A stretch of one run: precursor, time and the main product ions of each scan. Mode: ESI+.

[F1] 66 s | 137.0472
ions = [(88.0074, 7), (95.0499, 7), (97.9941, 59), (99.9638, 8), (101.0590, 10), (106.9989, 66), (107.9981, 14), (109.0085, 10), (114.9872, 8), (116.0048, 100), (119.9581, 6), (121.0919, 6), (121.9716, 7), (125.0075, 10), (128.9540, 6), (134.0124, 9), (134.9780, 15)]

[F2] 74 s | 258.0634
ions = [(97.0645, 10), (134.9545, 44), (135.1161, 9), (135.9543, 15), (143.0755, 9), (152.9662, 10), (162.9719, 12), (176.9830, 11), (178.9451, 100), (179.9585, 16), (181.9411, 10), (189.0385, 10), (189.1589, 13), (194.1477, 11), (196.9563, 32), (198.9516, 10), (200.0927, 11), (212.9597, 14), (215.1519, 10), (221.0675, 11), (239.1479, 16), (256.2600, 12)]

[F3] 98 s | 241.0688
ions = [(116.9651, 5), (124.0040, 5), (134.1045, 5), (134.9758, 5), (143.0159, 5), (159.1154, 6), (161.9619, 5), (162.9720, 100), (163.0425, 5), (163.9715, 6), (164.9691, 12), (166.0519, 5), (170.9648, 5), (180.9812, 57), (181.9840, 5), (183.1105, 5), (185.1274, 6), (188.9783, 5), (200.0927, 5), (200.9916, 5), (203.0364, 5), (204.0329, 5)]

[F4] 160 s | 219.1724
ions = [(118.0201, 41), (123.0247, 36), (124.9879, 46), (127.0139, 45), (134.9534, 69), (139.9983, 41), (140.9934, 34), (145.9751, 34), (148.0573, 34), (152.0450, 35), (152.9616, 58), (163.1144, 38), (173.0452, 34), (174.0466, 35), (180.9845, 56), (183.0382, 38), (201.1213, 40), (205.1206, 34), (207.0631, 34), (209.0896, 37), (209.8903, 34), (217.1011, 100)]

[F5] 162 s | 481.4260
ions = [(92.1241, 25), (109.1008, 25), (125.0992, 28), (163.1521, 23), (228.0874, 23), (253.1077, 29), (264.1248, 23), (265.1575, 23), (287.0757, 100), (288.0742, 37), (289.1425, 23), (293.1491, 23), (299.0935, 23), (315.1509, 24), (325.0931, 23), (348.0945, 23), (358.0814, 26), (370.1710, 26), (385.1316, 25), (413.2314, 23), (441.2833, 25), (443.9291, 25)]

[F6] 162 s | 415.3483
ions = [(109.0654, 5), (131.0871, 6), (139.9582, 5), (153.0501, 5), (170.1648, 6), (178.1181, 5), (192.0686, 6), (214.8897, 5), (214.9626, 5), (217.0815, 9), (219.0980, 100), (220.0982, 14), (221.1076, 5), (237.1088, 13), (254.1154, 5), (257.0645, 7), (270.1415, 5), (325.0658, 6), (327.1212, 5), (329.1361, 5), (379.1645, 6), (413.3326, 6)]

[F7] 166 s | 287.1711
ions = [(133.0629, 75), (141.0927, 53), (145.0244, 51), (150.0368, 50), (154.0338, 54), (159.1141, 55), (163.1088, 86), (172.0700, 51), (179.0891, 66), (183.0434, 51), (193.0461, 95), (204.0132, 53), (209.0779, 67), (209.1140, 100), (210.1147, 56), (226.9976, 51), (246.1221, 51), (250.0744, 54), (253.1139, 52), (268.1148, 52), (274.0967, 53), (283.0705, 59)]

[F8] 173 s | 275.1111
ions = [(131.0802, 20), (131.1440, 20), (143.0519, 23), (144.0938, 20), (162.0939, 21), (165.0562, 31), (181.0692, 21), (182.0755, 21), (185.0546, 21), (195.0918, 33), (196.0975, 29), (197.1106, 23), (213.0936, 23), (215.1431, 23), (216.0755, 22), (218.0926, 23), (235.0456, 21), (237.1430, 26), (257.2590, 20), (259.0911, 22), (259.9940, 100), (261.9903, 66)]

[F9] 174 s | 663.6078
ions = [(262.1432, 20), (267.1656, 6), (287.0506, 6), (290.0941, 6), (311.1461, 23), (312.1447, 8), (314.1975, 12), (336.1772, 30), (338.1758, 8), (349.1962, 6), (350.1932, 100), (351.1959, 9), (352.1662, 9), (354.1448, 7), (354.1759, 8), (358.2012, 6), (368.8971, 6), (372.1068, 6), (376.1520, 6), (382.0488, 6), (382.2044, 8), (401.1653, 6)]

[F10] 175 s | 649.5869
ions = [(147.1024, 5), (247.1285, 5), (262.1408, 77), (263.1421, 10), (271.0876, 5), (290.1358, 15), (311.1434, 19), (312.1526, 9), (315.1509, 6), (329.1745, 6), (336.1769, 100), (337.1766, 15), (338.1737, 10), (339.1390, 6), (354.1873, 5), (357.2009, 7), (364.0893, 5), (365.1955, 6), (366.1544, 5), (367.0993, 5), (424.7132, 5), (647.2664, 6)]

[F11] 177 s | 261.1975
ions = [(105.0670, 25), (115.0749, 14), (137.0954, 15), (156.0831, 15), (161.0948, 14), (165.0742, 14), (167.0846, 16), (177.0547, 16), (177.1580, 15), (179.0846, 17), (183.1352, 100), (185.0645, 16), (201.0979, 17), (213.1081, 14), (219.0940, 21), (220.0971, 21), (229.1283, 17), (235.0914, 20), (243.1437, 16), (247.1342, 17), (259.0898, 22), (259.1292, 37)]

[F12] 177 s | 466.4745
ions = [(109.1004, 16), (145.1003, 22), (158.0804, 29), (199.1447, 16), (215.1383, 19), (227.1490, 17), (237.1620, 17), (255.1735, 18), (265.1913, 15), (317.1498, 18), (319.2407, 38), (320.2434, 25), (337.2517, 29), (391.1807, 17), (407.2181, 15), (412.2849, 100), (413.2860, 65), (430.2940, 79), (431.2984, 38), (448.3059, 18), (449.3036, 20), (464.2375, 17)]

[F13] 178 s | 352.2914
ions = [(134.8640, 17), (162.0686, 17), (165.0538, 17), (165.0717, 17), (165.8549, 17), (204.0646, 18), (211.0912, 17), (217.0801, 19), (218.1133, 16), (227.0668, 18), (236.1375, 17), (247.0566, 19), (249.1083, 17), (262.1172, 17), (274.1793, 17), (276.1556, 26), (285.0260, 18), (311.0805, 18), (313.6866, 17), (318.1590, 22), (321.7914, 18), (350.1921, 100)]

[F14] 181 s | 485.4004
ions = [(107.0857, 34), (124.9945, 38), (145.1012, 37), (194.1203, 34), (204.9210, 39), (225.1636, 34), (265.1672, 36), (267.1127, 50), (320.6750, 34), (340.0590, 37), (363.1145, 35), (372.2028, 36), (380.2074, 38), (385.1260, 37), (405.2490, 34), (413.2703, 53), (414.2701, 64), (452.2015, 37), (466.3171, 57), (470.2879, 100), (483.1322, 39), (483.2347, 43)]

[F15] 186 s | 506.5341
ions = [(105.0650, 73), (107.0281, 60), (180.0648, 64), (181.0862, 76), (202.1532, 60), (212.1391, 62), (225.1608, 85), (265.0992, 92), (267.1378, 74), (280.2123, 74), (289.1325, 72), (299.1624, 68), (302.0826, 66), (335.1822, 100), (375.1572, 60), (385.1474, 69), (392.1457, 61), (408.2148, 95), (439.2251, 64), (470.1270, 61), (503.2094, 82), (504.2933, 67)]

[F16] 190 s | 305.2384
ions = [(75.9169, 28), (109.1017, 100), (137.0567, 35), (185.1330, 26), (187.0389, 36), (187.1085, 38), (199.9779, 28), (207.1366, 37), (213.0857, 42), (227.0999, 39), (239.0839, 52), (243.1707, 33), (244.0987, 26), (245.1498, 38), (247.1310, 31), (253.1079, 35), (261.0650, 29), (263.1655, 43), (264.1057, 28), (265.1022, 67), (274.1334, 28), (303.1542, 57)]

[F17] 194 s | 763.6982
ions = [(189.0936, 38), (192.1100, 38), (234.1131, 41), (273.1498, 48), (329.1361, 43), (361.1608, 62), (372.6791, 38), (395.1425, 37), (403.2067, 48), (423.1274, 100), (424.2131, 56), (425.2054, 57), (429.1482, 43), (430.1477, 50), (529.6461, 39), (540.3007, 42), (550.3096, 38), (610.3292, 45), (685.3839, 38), (704.4313, 40), (745.4189, 46), (761.3943, 48)]

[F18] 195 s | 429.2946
ions = [(106.0751, 13), (138.0626, 11), (145.0965, 10), (147.0783, 12), (149.0906, 15), (159.0807, 11), (205.9794, 12), (211.1318, 11), (270.9829, 11), (276.1964, 10), (294.1552, 15), (295.0842, 11), (307.1449, 10), (333.3482, 11), (349.1238, 11), (350.1361, 13), (356.1225, 10), (361.1614, 100), (362.1643, 22), (363.1629, 14), (390.0876, 13), (427.1199, 14)]

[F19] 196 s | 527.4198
ions = [(152.9887, 10), (163.1090, 9), (167.0299, 13), (222.9953, 8), (224.1378, 9), (333.0321, 9), (357.6712, 10), (358.1522, 100), (358.6554, 37), (358.6901, 12), (359.1456, 15), (360.1539, 9), (360.2008, 8), (361.1615, 20), (371.0177, 14), (381.1628, 14), (393.0407, 9), (443.0995, 11), (460.2986, 8), (510.3036, 8), (524.2618, 20), (525.2777, 11)]

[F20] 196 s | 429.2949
ions = [(88.9228, 7), (191.0717, 7), (197.0927, 7), (210.9930, 11), (220.0809, 8), (222.1352, 7), (235.0915, 7), (247.0723, 7), (274.0641, 7), (289.1326, 7), (298.0764, 9), (314.1098, 8), (322.1842, 8), (329.1651, 7), (344.2110, 8), (361.1609, 100), (362.1651, 25), (363.1071, 7), (380.1844, 8), (389.1999, 9), (392.1615, 8), (407.0257, 7)]

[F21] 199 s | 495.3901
ions = [(125.0944, 63), (133.1063, 79), (134.0677, 65), (159.0954, 91), (184.0865, 62), (186.1143, 67), (191.1400, 63), (241.1615, 67), (266.1202, 63), (297.1791, 60), (306.2032, 62), (311.1454, 98), (347.0995, 76), (361.1712, 74), (383.1964, 63), (393.0911, 65), (409.1464, 100), (444.2678, 61), (466.2421, 68), (476.2247, 69), (493.1943, 74), (493.2357, 73)]

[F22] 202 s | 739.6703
ions = [(109.0983, 8), (123.0772, 9), (192.0983, 9), (241.1272, 9), (288.9285, 8), (301.1366, 9), (307.1052, 8), (333.1270, 10), (333.2053, 8), (334.1624, 8), (350.9131, 9), (367.1826, 10), (378.1409, 9), (381.2010, 100), (382.2026, 16), (383.2114, 12), (391.2069, 17), (399.2055, 12), (422.2066, 9), (476.2327, 9), (737.3929, 13), (737.4316, 12)]

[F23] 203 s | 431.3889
ions = [(127.9548, 35), (135.0416, 42), (159.0387, 34), (185.1294, 39), (188.0656, 34), (215.1458, 56), (216.0486, 41), (226.9498, 55), (237.1087, 36), (243.0623, 42), (259.1256, 35), (279.1623, 35), (313.1572, 45), (321.1374, 42), (336.1758, 56), (351.1837, 39), (353.1669, 39), (361.1578, 100), (377.2052, 38), (384.1548, 38), (399.2153, 46), (429.1834, 65)]

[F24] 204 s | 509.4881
ions = [(174.0949, 52), (204.0980, 92), (206.1026, 68), (207.1074, 55), (217.0970, 53), (225.0515, 96), (227.0495, 100), (239.0645, 68), (250.0580, 50), (258.1144, 89), (267.0816, 50), (270.0524, 55), (304.1970, 50), (305.9522, 62), (317.0887, 54), (361.1708, 67), (447.2081, 65), (450.2375, 71), (455.7106, 55), (468.2289, 52), (491.2572, 57), (507.2166, 60)]

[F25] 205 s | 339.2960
ions = [(119.0836, 9), (120.9256, 9), (149.0215, 100), (150.0253, 22), (153.1778, 11), (161.0944, 9), (166.0750, 11), (167.0328, 65), (168.0398, 9), (181.0778, 9), (181.0992, 10), (181.1206, 10), (185.0398, 9), (197.1369, 9), (207.0654, 10), (207.1685, 10), (235.0944, 57), (236.0945, 20), (253.1051, 30), (254.1157, 19), (280.0484, 9), (284.1153, 11)]

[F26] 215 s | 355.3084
ions = [(109.1005, 100), (125.0579, 49), (125.0930, 46), (147.0780, 47), (175.1032, 38), (197.0244, 43), (197.1328, 44), (197.8837, 54), (218.1629, 42), (220.1838, 43), (238.1274, 44), (243.1389, 68), (251.0790, 50), (271.2051, 47), (277.1324, 39), (295.1626, 76), (303.0983, 38), (315.1009, 73), (315.1998, 41), (319.2437, 38), (323.1952, 42), (353.1772, 57)]

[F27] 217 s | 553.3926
ions = [(133.0949, 30), (149.0211, 74), (150.0233, 55), (154.9612, 42), (186.1442, 36), (193.0494, 43), (194.0507, 59), (196.1269, 31), (234.0518, 33), (235.0976, 33), (248.2022, 32), (253.1864, 31), (278.0773, 34), (319.1157, 100), (324.8464, 32), (353.1725, 31), (370.2086, 32), (390.1772, 34), (398.2487, 34), (484.0077, 41), (514.9655, 37), (540.8965, 32)]

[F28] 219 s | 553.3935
ions = [(149.0244, 68), (168.0399, 43), (171.0037, 42), (175.0398, 51), (193.0457, 100), (271.1032, 47), (301.0954, 43), (307.1123, 42), (309.1663, 42), (314.1194, 50), (319.1126, 100), (322.6799, 49), (327.1491, 42), (343.1475, 48), (355.1809, 74), (356.1926, 59), (393.2118, 50), (416.8179, 42), (433.8812, 45), (434.1507, 57), (511.2509, 50), (551.2957, 75)]

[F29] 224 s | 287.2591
ions = [(98.9756, 52), (107.0841, 73), (134.9772, 55), (144.0986, 100), (165.0383, 61), (168.0428, 74), (173.0320, 64), (183.1215, 54), (208.0692, 63), (209.1441, 55), (211.9940, 58), (212.0636, 68), (218.0683, 73), (224.9665, 61), (227.0246, 57), (250.1216, 61), (257.1122, 58), (258.1055, 65), (271.0579, 56), (285.2205, 62), (285.2830, 65), (287.2575, 87)]

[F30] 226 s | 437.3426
ions = [(140.0532, 10), (144.0173, 11), (144.0794, 37), (145.0915, 10), (180.0569, 15), (181.0590, 10), (223.0900, 11), (239.1419, 10), (243.1218, 11), (336.1765, 11), (349.0674, 11), (357.2012, 13), (359.2096, 13), (370.2242, 10), (374.7020, 10), (383.1850, 10), (401.6634, 11), (403.2536, 18), (404.2566, 16), (408.2384, 15), (409.1959, 10), (435.2764, 100)]

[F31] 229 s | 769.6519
ions = [(136.9143, 8), (152.0840, 6), (198.1413, 6), (229.1521, 6), (231.1354, 6), (237.1489, 7), (249.1813, 7), (257.1566, 6), (294.1511, 6), (317.1530, 6), (355.1880, 18), (356.1923, 16), (401.2325, 6), (420.2542, 6), (421.2420, 6), (437.1938, 100), (438.1943, 32), (439.1992, 19), (499.1444, 8), (571.1774, 6), (613.1335, 6), (619.2090, 7)]

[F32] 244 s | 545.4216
ions = [(149.0299, 53), (160.0762, 48), (167.0283, 51), (170.9914, 62), (195.0755, 57), (218.0948, 100), (221.0770, 51), (256.0989, 49), (261.0650, 51), (265.9003, 65), (268.9624, 51), (278.2250, 56), (321.1640, 53), (326.9128, 53), (335.1541, 56), (335.1819, 52), (355.1807, 47), (358.0215, 49), (367.0806, 51), (377.7094, 57), (459.1636, 79), (543.3861, 49)]

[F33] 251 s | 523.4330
ions = [(76.0644, 6), (139.1334, 17), (149.0222, 29), (150.0246, 12), (167.0319, 9), (168.0381, 6), (185.0850, 10), (217.0858, 41), (218.0834, 9), (235.0960, 45), (236.1054, 7), (253.1016, 18), (274.0835, 14), (321.1678, 100), (322.1704, 17), (323.1714, 8), (419.1700, 21), (422.0608, 8), (476.1485, 8), (505.2444, 60), (506.2462, 36), (520.3052, 7)]

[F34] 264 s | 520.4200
ions = [(192.1020, 57), (208.0954, 52), (217.0833, 72), (220.0870, 57), (235.0971, 100), (241.0882, 54), (248.0885, 64), (260.9140, 55), (287.9059, 53), (313.1093, 51), (315.2078, 52), (322.1737, 52), (322.6598, 61), (339.8687, 63), (366.7986, 55), (367.8817, 58), (396.2391, 54), (428.1812, 51), (489.4881, 54), (500.2935, 56), (505.2383, 93), (518.2266, 61)]

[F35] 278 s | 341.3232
ions = [(105.1123, 37), (109.0990, 69), (136.0177, 37), (159.0783, 68), (161.1282, 40), (171.0829, 41), (201.0971, 37), (207.1754, 38), (229.9431, 47), (261.9344, 43), (263.1984, 37), (265.0288, 39), (273.1598, 37), (293.0887, 47), (295.1910, 36), (305.1750, 36), (309.1752, 38), (309.8333, 48), (320.1098, 41), (323.1974, 100), (334.1743, 36), (339.1888, 91)]

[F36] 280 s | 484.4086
ions = [(124.1244, 11), (137.0548, 10), (156.0613, 12), (164.1098, 11), (165.1080, 10), (179.1427, 11), (191.0668, 10), (210.1111, 10), (215.0421, 14), (216.0441, 12), (221.1523, 10), (223.1624, 19), (228.0795, 14), (246.0886, 29), (248.0858, 17), (249.0924, 11), (373.1875, 10), (378.6583, 11), (398.0998, 10), (409.1131, 10), (481.2327, 100), (482.2365, 62)]

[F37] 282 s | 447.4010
ions = [(119.0971, 26), (127.1037, 26), (162.0541, 75), (165.0693, 23), (177.0532, 23), (208.1787, 25), (236.1962, 25), (272.1341, 23), (326.1003, 23), (329.2377, 28), (335.8929, 23), (339.2234, 26), (350.1808, 23), (364.1092, 24), (368.6532, 28), (376.0716, 26), (385.6713, 24), (386.2307, 100), (400.2467, 54), (425.1609, 29), (429.2351, 34), (445.2507, 38)]

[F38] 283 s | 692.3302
ions = [(149.0934, 16), (215.1176, 12), (264.0282, 58), (265.0351, 18), (369.1233, 11), (381.2020, 18), (408.1040, 16), (410.0863, 18), (411.0823, 28), (412.0729, 79), (413.0785, 16), (414.0657, 18), (454.0866, 23), (508.0859, 11), (608.1313, 13), (609.1262, 12), (651.1212, 23), (653.1199, 38), (654.1187, 24), (689.0937, 100), (690.0967, 44), (690.1979, 12)]

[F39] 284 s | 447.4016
ions = [(99.0769, 39), (127.1082, 41), (162.0516, 91), (177.0565, 58), (185.1038, 44), (230.1027, 42), (265.1159, 42), (266.1342, 39), (269.9393, 41), (278.1148, 39), (284.1168, 40), (293.1460, 100), (295.0573, 46), (306.0268, 39), (310.9395, 39), (347.6646, 42), (350.9149, 41), (386.2291, 40), (388.8864, 43), (394.1902, 39), (400.2478, 52), (445.2524, 49)]

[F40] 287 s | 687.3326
ions = [(204.0063, 6), (264.0288, 86), (264.0698, 4), (265.0292, 7), (366.0896, 6), (408.1003, 9), (410.0787, 100), (411.0804, 21), (412.0769, 28), (413.0791, 6), (452.0882, 18), (453.0925, 5), (454.0906, 7), (591.0948, 5), (607.1296, 19), (608.1351, 6), (609.1277, 7), (651.1196, 96), (652.1223, 25), (653.1193, 51), (654.1231, 18), (655.1253, 5)]

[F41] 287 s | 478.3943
ions = [(148.1249, 2), (149.0952, 3), (151.0723, 2), (164.1063, 7), (165.1099, 4), (166.0957, 3), (192.0996, 7), (220.7424, 3), (234.0824, 2), (259.1198, 2), (271.1234, 3), (351.1713, 2), (399.2186, 2), (407.1577, 2), (407.2230, 2), (416.1907, 5), (418.4698, 2), (420.2750, 2), (427.2550, 2), (476.1516, 2), (476.2163, 100), (476.2480, 55)]

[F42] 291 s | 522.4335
ions = [(69.0374, 15), (123.1106, 13), (189.1646, 13), (192.1043, 15), (216.0724, 15), (267.0009, 14), (275.1717, 15), (284.1227, 15), (334.1474, 15), (342.1345, 22), (345.9515, 14), (348.1795, 13), (394.0586, 13), (398.2171, 14), (447.2439, 32), (450.2651, 13), (455.9877, 13), (478.2553, 15), (483.3734, 13), (488.3077, 16), (505.2508, 25), (520.2391, 100)]

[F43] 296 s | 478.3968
ions = [(476.2183, 100), (476.2504, 89)]

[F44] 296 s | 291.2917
ions = [(121.1005, 58), (131.0798, 59), (139.1326, 77), (140.0448, 56), (140.1066, 56), (140.9151, 58), (160.1260, 88), (165.0506, 65), (166.0414, 83), (167.0238, 67), (181.0319, 56), (205.0570, 80), (205.1682, 65), (213.0435, 67), (233.0994, 85), (239.9143, 64), (250.2247, 82), (267.9667, 100), (273.2071, 58), (275.2138, 86), (280.1212, 80), (289.2667, 56)]

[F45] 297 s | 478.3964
ions = [(476.2188, 100), (476.2512, 54)]

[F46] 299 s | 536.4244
ions = [(248.9709, 26), (250.0647, 27), (263.0486, 26), (284.0722, 30), (285.1418, 26), (306.2416, 26), (310.1997, 28), (313.1823, 27), (321.0691, 37), (332.1496, 27), (357.1716, 28), (362.0742, 52), (362.1010, 69), (363.0806, 30), (431.1917, 27), (459.1074, 29), (486.1957, 48), (488.2961, 31), (490.2062, 26), (518.2261, 100), (520.2457, 47), (534.2416, 42)]

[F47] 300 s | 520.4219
ions = [(120.8732, 8), (163.0619, 12), (182.0112, 7), (184.0121, 8), (192.1070, 7), (227.0544, 8), (229.1642, 8), (242.0462, 8), (278.0209, 10), (358.1185, 7), (480.4770, 14), (482.2626, 8), (484.1903, 9), (485.1914, 17), (486.1877, 42), (487.1887, 20), (488.1976, 9), (504.2388, 12), (507.4925, 8), (510.2801, 7), (511.1705, 9), (518.2260, 100)]

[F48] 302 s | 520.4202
ions = [(109.0984, 6), (133.0604, 11), (147.0514, 7), (226.0269, 6), (242.0461, 10), (251.1356, 6), (262.9936, 9), (277.1091, 6), (295.1449, 7), (332.6718, 7), (355.0446, 6), (403.1238, 6), (436.6837, 6), (483.2679, 6), (485.1929, 13), (486.1895, 39), (487.1906, 10), (490.2438, 6), (498.4908, 6), (507.5011, 6), (518.2283, 100), (518.3802, 6)]

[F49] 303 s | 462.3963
ions = [(174.0068, 8), (221.2302, 7), (231.0869, 7), (239.1355, 7), (242.9850, 7), (262.9194, 7), (303.1155, 7), (321.0986, 7), (326.1711, 7), (338.1602, 7), (370.8482, 10), (394.6905, 8), (401.9182, 7), (408.2219, 8), (413.2221, 7), (423.3191, 9), (424.4949, 8), (427.2219, 18), (436.7711, 7), (459.2494, 11), (460.2190, 100), (460.7393, 7)]

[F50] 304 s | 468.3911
ions = [(110.9708, 7), (123.9908, 6), (135.0834, 7), (146.0565, 6), (155.0231, 7), (156.0952, 8), (164.1036, 6), (189.1589, 6), (194.0811, 7), (201.0621, 6), (210.1205, 9), (238.0935, 7), (279.1966, 6), (323.1092, 6), (360.7289, 11), (374.3627, 6), (376.1745, 5), (392.2236, 5), (410.1782, 7), (443.1571, 6), (465.2406, 19), (466.2315, 100)]

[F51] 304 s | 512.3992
ions = [(143.1435, 15), (155.9784, 11), (163.1493, 10), (166.0395, 10), (175.1057, 10), (182.0109, 15), (217.1793, 10), (242.0437, 23), (254.0578, 10), (260.9957, 19), (278.0263, 26), (296.1048, 14), (301.0922, 10), (310.0804, 10), (338.1172, 26), (338.1508, 17), (402.1097, 12), (444.3685, 11), (482.2650, 12), (484.1866, 100), (510.2602, 13), (510.2974, 16)]

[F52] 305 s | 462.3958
ions = [(132.0981, 10), (135.0533, 9), (189.0522, 9), (238.7788, 11), (239.0495, 9), (255.9836, 9), (284.0923, 9), (288.7024, 11), (340.0108, 9), (355.1122, 11), (366.0242, 9), (372.2381, 9), (373.2087, 9), (404.7157, 10), (425.2538, 9), (426.2339, 11), (427.2185, 19), (427.3533, 9), (433.9977, 9), (449.6696, 9), (460.1312, 10), (460.2221, 100)]

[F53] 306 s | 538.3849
ions = [(204.0170, 8), (225.0770, 11), (261.0481, 13), (286.1031, 20), (321.0755, 10), (362.0792, 12), (363.1135, 10), (364.0625, 10), (364.1113, 13), (486.1988, 9), (487.2005, 8), (489.4959, 9), (494.1953, 11), (504.2090, 10), (507.4955, 12), (518.2221, 23), (518.2613, 14), (519.2337, 8), (520.3856, 8), (536.2372, 100), (536.3326, 7), (536.6813, 7)]

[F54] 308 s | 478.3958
ions = [(184.0493, 3), (476.2178, 100)]

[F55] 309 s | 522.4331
ions = [(147.0470, 8), (148.0743, 8), (149.0466, 9), (166.0819, 8), (176.0660, 8), (186.1283, 8), (187.0089, 7), (288.1049, 7), (292.1314, 9), (316.0985, 8), (318.0544, 7), (397.2931, 8), (422.7268, 8), (426.2628, 11), (433.2378, 7), (476.1826, 11), (478.2090, 21), (480.2485, 10), (486.2660, 7), (488.1886, 12), (519.2303, 22), (520.2403, 100)]

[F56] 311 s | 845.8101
ions = [(135.0837, 55), (233.1520, 67), (234.1893, 54), (321.2242, 58), (348.2580, 54), (350.1172, 61), (420.2143, 61), (448.2581, 54), (463.2491, 89), (478.2324, 100), (504.8527, 57), (520.2205, 54), (536.2356, 63), (537.2368, 62), (560.3353, 54), (603.3395, 59), (625.2910, 71), (693.3677, 64), (695.0245, 67), (726.8246, 66), (788.3964, 63), (799.3181, 79)]

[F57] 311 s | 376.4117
ions = [(107.0878, 21), (121.0629, 28), (122.0690, 13), (138.0865, 11), (173.1290, 13), (185.1360, 12), (189.1594, 18), (190.1678, 11), (203.1362, 10), (208.0206, 10), (214.0883, 10), (218.1222, 10), (234.1459, 19), (303.0123, 13), (311.1543, 11), (325.2417, 11), (344.2574, 100), (345.2592, 29), (348.1911, 11), (349.1907, 10), (371.1480, 11), (374.2406, 10)]

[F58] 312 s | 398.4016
ions = [(116.0482, 97), (131.0826, 89), (145.1036, 84), (154.9862, 76), (159.0806, 84), (165.0895, 85), (167.1001, 77), (220.1398, 85), (221.1596, 84), (225.1338, 82), (244.1190, 79), (255.1093, 81), (260.9317, 90), (273.1109, 82), (285.1065, 84), (299.8200, 81), (342.2201, 82), (366.1353, 81), (370.1556, 81), (377.2141, 95), (383.2166, 100), (393.4272, 81)]

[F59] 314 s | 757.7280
ions = [(194.1149, 69), (199.0671, 69), (227.1807, 93), (229.1585, 71), (247.1317, 73), (315.1651, 88), (360.2234, 71), (408.4440, 85), (417.2052, 80), (449.1643, 71), (460.2217, 100), (463.2319, 73), (472.9875, 75), (534.8934, 75), (575.7817, 71), (671.2723, 80), (679.3339, 75), (687.8403, 78), (705.9207, 71), (734.6295, 81), (752.6392, 80), (755.3821, 86)]

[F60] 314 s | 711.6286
ions = [(149.0954, 65), (157.1066, 61), (181.1130, 63), (197.0536, 59), (216.9218, 54), (233.1824, 53), (291.1051, 61), (303.1508, 64), (305.1567, 52), (331.1935, 100), (335.2582, 52), (363.1487, 63), (401.2612, 55), (429.3433, 60), (464.0288, 63), (478.2472, 57), (507.1528, 57), (537.2385, 55), (590.3548, 61), (651.3624, 53), (674.0593, 53), (676.3550, 84)]

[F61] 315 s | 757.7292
ions = [(158.9603, 62), (184.1167, 67), (255.2048, 84), (259.9633, 75), (275.0996, 66), (275.1623, 87), (336.2501, 80), (351.1308, 63), (364.6787, 59), (381.2600, 75), (389.2079, 62), (421.2920, 59), (424.8939, 61), (462.2391, 100), (463.2526, 61), (479.2619, 72), (481.2592, 59), (601.0446, 71), (637.3907, 75), (664.3564, 79), (694.9932, 63), (753.5078, 82)]

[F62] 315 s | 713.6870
ions = [(140.1114, 19), (149.0950, 19), (163.1065, 18), (181.1292, 25), (191.1461, 20), (218.1223, 19), (235.1252, 18), (237.1709, 19), (276.1567, 22), (355.1899, 18), (363.2058, 19), (368.1602, 37), (399.2728, 21), (444.1684, 22), (509.1312, 18), (518.1824, 18), (559.2950, 27), (571.9399, 19), (651.1896, 18), (660.0857, 22), (664.1256, 20), (711.3857, 100)]

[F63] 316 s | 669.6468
ions = [(136.0220, 37), (137.0591, 43), (137.1033, 41), (171.0824, 40), (179.0703, 43), (182.0275, 47), (195.1115, 49), (196.0939, 48), (201.0542, 45), (255.0459, 39), (271.1500, 49), (321.1886, 41), (329.2086, 37), (368.0782, 100), (406.2233, 39), (423.2343, 40), (455.2622, 43), (464.2335, 61), (605.1691, 41), (628.1705, 39), (636.0902, 37), (663.2797, 40)]

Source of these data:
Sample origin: Cyanobacteria
MS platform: maXis
Preparation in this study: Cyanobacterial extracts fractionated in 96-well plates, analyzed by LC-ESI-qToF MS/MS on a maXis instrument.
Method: LC-ESI-qToF MS/MS, maXis
Dataset: Cyanobacteria
